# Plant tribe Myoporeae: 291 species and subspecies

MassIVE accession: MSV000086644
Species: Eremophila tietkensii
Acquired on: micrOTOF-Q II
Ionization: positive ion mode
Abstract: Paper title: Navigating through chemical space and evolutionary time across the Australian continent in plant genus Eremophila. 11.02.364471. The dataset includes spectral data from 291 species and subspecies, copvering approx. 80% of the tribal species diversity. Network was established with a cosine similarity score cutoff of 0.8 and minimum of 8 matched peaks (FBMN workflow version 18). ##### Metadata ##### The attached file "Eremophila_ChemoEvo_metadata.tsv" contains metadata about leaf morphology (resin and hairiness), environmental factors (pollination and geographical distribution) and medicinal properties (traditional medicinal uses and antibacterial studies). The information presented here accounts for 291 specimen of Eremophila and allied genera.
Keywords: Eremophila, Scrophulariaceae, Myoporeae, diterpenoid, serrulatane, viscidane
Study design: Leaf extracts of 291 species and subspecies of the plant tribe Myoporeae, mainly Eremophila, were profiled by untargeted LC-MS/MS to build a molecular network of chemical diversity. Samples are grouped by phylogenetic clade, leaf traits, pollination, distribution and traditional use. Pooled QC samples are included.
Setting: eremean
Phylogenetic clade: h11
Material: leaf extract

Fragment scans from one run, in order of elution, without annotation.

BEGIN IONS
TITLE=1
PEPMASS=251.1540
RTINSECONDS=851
57.0689 93
79.0589 59
81.0355 91
81.0730 69
85.0642 999
86.0658 149
93.0719 65
95.0114 224
103.0491 57
105.0693 362
107.0492 53
109.0652 159
123.0813 155
123.1210 47
131.0801 45
133.0653 619
147.0872 54
151.0762 471
END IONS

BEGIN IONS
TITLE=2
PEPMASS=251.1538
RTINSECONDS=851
57.0681 79
71.0467 38
81.0324 70
81.0697 127
85.0645 999
86.0681 40
91.0492 33
95.0135 60
95.0473 36
105.0707 196
109.0634 150
123.0823 64
133.0647 344
134.0671 76
143.0882 40
151.0765 528
152.0747 42
197.1649 59
END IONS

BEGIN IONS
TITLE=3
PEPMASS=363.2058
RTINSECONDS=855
69.0698 156
117.0685 138
129.0700 118
149.0577 238
161.0612 167
173.0590 335
187.0760 226
201.0882 200
215.0726 205
215.1044 245
229.0928 128
253.1556 173
257.1111 117
261.1879 160
271.1788 140
327.1929 999
328.2027 136
345.2163 134
END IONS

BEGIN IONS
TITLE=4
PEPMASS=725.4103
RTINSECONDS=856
103.0396 100
215.0730 108
221.0840 106
261.1072 88
261.1907 165
269.2557 59
271.1725 220
289.1702 65
295.1711 130
313.1827 347
314.1771 97
327.1954 999
328.1948 313
329.1840 70
345.2033 478
346.2115 151
363.2214 255
364.2169 92
END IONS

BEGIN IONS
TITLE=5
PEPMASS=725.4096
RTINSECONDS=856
103.0379 67
215.0711 233
221.0798 231
222.0855 109
261.1108 86
261.1927 180
271.1689 243
272.1740 69
289.1800 133
295.1711 94
313.1797 338
314.1818 86
327.1942 999
328.1964 265
345.2063 390
346.2115 58
363.2117 334
364.2212 90
END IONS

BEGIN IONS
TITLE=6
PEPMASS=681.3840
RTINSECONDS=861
239.1742 161
259.1349 107
285.1812 314
287.1976 246
297.1925 259
298.1867 135
303.1910 117
313.1794 446
314.1875 189
315.1959 999
316.2004 104
331.1886 635
332.1990 118
333.2049 156
645.3728 147
663.3895 495
664.3922 280
665.3870 137
END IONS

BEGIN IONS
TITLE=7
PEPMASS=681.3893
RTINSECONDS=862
239.1761 198
241.1964 122
257.1119 177
285.1829 363
287.1979 496
297.1828 408
313.1779 715
315.1944 728
316.1948 134
331.1870 999
332.1866 133
333.2048 292
349.2016 144
645.3676 145
663.3887 703
664.3911 389
664.4543 209
665.4016 135
END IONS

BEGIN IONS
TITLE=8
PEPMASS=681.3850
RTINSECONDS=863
231.1355 104
239.1758 182
285.1821 260
287.2011 229
297.1847 378
313.1783 480
315.1923 999
316.1971 151
331.1888 756
332.1970 206
333.2016 216
349.1992 190
645.3637 152
646.3784 110
663.3958 714
663.4687 218
664.3898 280
665.3975 146
END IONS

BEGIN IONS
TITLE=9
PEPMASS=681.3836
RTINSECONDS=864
109.1067 121
239.1742 202
241.1958 115
269.1876 150
285.1845 330
287.2007 432
297.1871 266
303.1966 206
313.1735 644
314.1791 112
315.1930 999
316.1907 268
331.1923 834
332.1911 245
333.2038 270
645.3677 152
663.3809 710
664.3871 391
END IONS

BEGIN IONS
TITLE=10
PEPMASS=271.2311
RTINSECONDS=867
69.0691 236
79.0537 129
81.0698 999
93.0688 295
95.0854 370
105.0678 394
107.0860 300
109.1009 223
119.0837 338
121.1007 466
133.1000 319
135.1183 153
147.1157 224
149.1293 159
159.1142 156
161.1341 201
175.1416 140
215.1773 158
END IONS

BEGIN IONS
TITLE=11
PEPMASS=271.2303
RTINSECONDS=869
79.0527 286
81.0696 999
93.0704 292
95.0851 549
105.0685 216
107.0865 276
109.1020 311
119.0860 256
121.1012 602
135.1190 140
145.0997 138
147.1158 334
159.1151 149
161.1314 137
175.1481 151
187.1450 163
201.1642 200
215.1747 165
END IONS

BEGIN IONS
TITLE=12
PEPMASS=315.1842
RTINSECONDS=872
69.0691 999
81.0682 300
105.0715 344
117.0706 757
129.0689 478
131.0472 547
131.0795 329
135.0437 444
143.0848 521
145.1025 313
149.0591 470
155.0839 271
171.0807 502
172.0839 326
173.0947 463
201.0913 273
231.1076 484
299.2022 352
END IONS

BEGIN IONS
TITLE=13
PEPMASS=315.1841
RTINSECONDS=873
69.0697 999
105.0697 269
117.0695 323
129.0691 409
131.0488 520
131.0829 286
135.0426 293
143.0847 479
145.0632 201
145.0996 179
149.0600 408
157.0659 181
171.0825 230
172.0900 185
199.1117 183
205.0854 465
213.1267 220
231.1106 195
END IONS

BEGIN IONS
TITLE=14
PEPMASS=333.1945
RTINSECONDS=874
69.0700 105
83.0827 40
95.0823 46
105.0701 58
111.0797 40
117.0671 110
119.0854 52
131.0839 40
135.0426 86
147.1183 38
149.0603 133
157.0988 38
161.0628 63
189.0574 72
203.0667 59
297.1804 73
315.1938 999
316.1952 213
END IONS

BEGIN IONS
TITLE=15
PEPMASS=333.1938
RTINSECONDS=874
69.0704 79
81.0687 39
91.0539 45
97.0656 44
105.0697 72
117.0714 94
131.0826 54
135.0435 128
149.0598 172
149.1338 43
161.0598 69
189.0551 43
203.0689 71
297.1859 90
298.1939 50
315.1940 999
315.2910 65
316.1992 264
END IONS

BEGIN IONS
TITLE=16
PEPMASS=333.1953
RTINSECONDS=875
69.0718 33
81.0728 36
91.0533 72
105.0695 71
117.0675 170
131.0838 37
135.0432 60
143.0877 35
149.0579 179
161.0560 72
175.0741 52
189.0566 58
200.1139 35
203.0655 59
297.1840 77
315.1945 999
316.1979 230
317.1995 34
END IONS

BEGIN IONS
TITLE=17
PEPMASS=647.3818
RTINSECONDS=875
281.2067 46
299.2042 194
300.1907 69
315.1935 999
316.1945 179
317.2030 89
END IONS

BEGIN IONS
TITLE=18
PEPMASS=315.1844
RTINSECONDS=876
69.0692 999
91.0541 144
105.0326 117
105.0680 107
107.0490 147
117.0684 280
129.0695 156
131.0489 550
131.0834 176
135.0429 187
143.0861 230
149.0612 192
157.1008 116
171.0786 138
172.0855 120
203.0714 140
204.0758 156
205.0851 499
END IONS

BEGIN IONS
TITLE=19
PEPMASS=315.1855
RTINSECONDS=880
69.0695 999
91.0543 153
105.0328 127
105.0690 164
107.0482 141
117.0704 302
129.0707 160
131.0484 470
131.0832 205
135.0429 259
143.0840 239
144.0886 144
145.1005 135
149.0596 299
171.0811 167
204.0756 204
205.0856 430
231.0998 164
END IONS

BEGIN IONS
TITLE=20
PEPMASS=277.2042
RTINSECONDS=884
67.0559 255
69.0696 144
77.0366 117
79.0524 694
81.0708 179
91.0551 189
93.0701 999
94.0710 70
95.0843 144
97.0993 72
105.0683 100
107.0862 391
109.1005 66
121.1001 257
122.1010 125
133.1003 155
135.1153 310
149.1349 139
END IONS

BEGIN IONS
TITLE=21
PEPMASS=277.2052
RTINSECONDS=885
67.0533 192
69.0704 127
77.0388 67
79.0533 626
81.0690 140
83.0853 98
91.0568 139
93.0696 999
95.0851 132
97.0961 67
105.0699 128
107.0870 191
109.0995 69
119.0831 131
121.1025 291
133.1017 152
135.1181 179
149.1310 106
END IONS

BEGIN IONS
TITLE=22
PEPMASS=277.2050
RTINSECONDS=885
67.0568 207
69.0682 188
77.0367 81
79.0531 657
80.0565 64
81.0690 394
91.0553 268
93.0698 999
95.0845 234
97.0644 93
105.0685 144
107.0853 509
109.1007 104
119.0888 81
121.1012 237
135.1189 157
147.1134 122
149.1346 107
END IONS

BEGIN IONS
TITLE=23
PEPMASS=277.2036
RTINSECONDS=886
67.0533 242
69.0708 102
77.0366 166
79.0539 635
81.0695 373
91.0541 237
93.0698 999
94.0727 107
95.0877 147
105.0681 181
107.0839 554
109.0964 111
119.0899 77
121.1002 392
123.1198 62
133.1017 104
135.1172 235
147.1185 57
END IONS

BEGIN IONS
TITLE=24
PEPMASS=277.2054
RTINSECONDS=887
67.0542 142
69.0706 134
77.0379 210
79.0539 603
81.0687 205
83.0885 53
91.0539 273
93.0692 999
94.0727 102
95.0854 139
105.0733 173
107.0844 553
108.0948 54
119.0828 140
121.1000 474
133.1030 87
135.1173 254
149.1288 82
END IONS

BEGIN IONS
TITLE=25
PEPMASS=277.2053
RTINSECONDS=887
67.0519 250
77.0350 179
79.0541 772
80.0564 70
81.0677 237
83.0823 89
91.0528 249
93.0701 999
95.0835 85
105.0702 132
107.0838 353
108.0847 68
109.1028 98
119.0887 105
121.1005 321
133.1037 94
135.1168 280
149.1353 141
END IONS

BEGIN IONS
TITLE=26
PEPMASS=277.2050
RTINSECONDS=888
67.0513 169
69.0678 118
77.0354 145
79.0541 433
80.0536 136
81.0679 176
83.0824 80
91.0544 163
93.0686 999
95.0892 116
105.0727 90
107.0858 303
109.1033 92
119.0860 58
121.1011 291
123.1151 56
135.1134 265
149.1308 145
END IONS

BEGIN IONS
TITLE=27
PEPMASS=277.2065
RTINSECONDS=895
65.0362 86
67.0520 138
77.0372 225
79.0532 725
81.0705 211
83.0875 67
91.0560 160
93.0691 999
94.0734 147
95.0451 68
95.0840 381
105.0704 144
107.0857 410
109.0964 103
121.1007 185
133.1082 104
135.1127 353
145.0950 88
END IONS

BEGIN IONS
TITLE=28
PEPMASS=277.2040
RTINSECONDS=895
67.0534 301
69.0684 154
77.0347 64
79.0525 579
81.0696 272
83.0839 153
91.0527 252
93.0698 999
94.0703 166
95.0853 303
105.0687 180
107.0846 454
108.0859 92
119.0905 77
121.0994 360
133.0962 75
135.1148 247
149.1309 76
END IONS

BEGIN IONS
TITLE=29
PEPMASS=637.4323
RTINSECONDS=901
95.0840 118
119.0830 122
131.0844 115
137.1317 128
143.0850 673
157.0971 129
159.1161 192
173.1304 313
189.0913 484
199.1520 129
219.1431 151
245.1529 175
255.2103 747
256.2216 175
283.2055 252
301.2139 999
302.2216 170
319.2292 169
END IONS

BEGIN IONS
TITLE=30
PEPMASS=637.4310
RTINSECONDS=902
109.1014 139
137.1336 131
143.0848 575
145.1000 185
157.1062 112
173.1290 176
189.0911 210
199.1479 189
203.1051 136
231.1348 146
245.1506 307
255.2099 507
256.2122 176
273.2252 113
283.2030 339
301.2185 999
302.2167 207
303.2234 122
END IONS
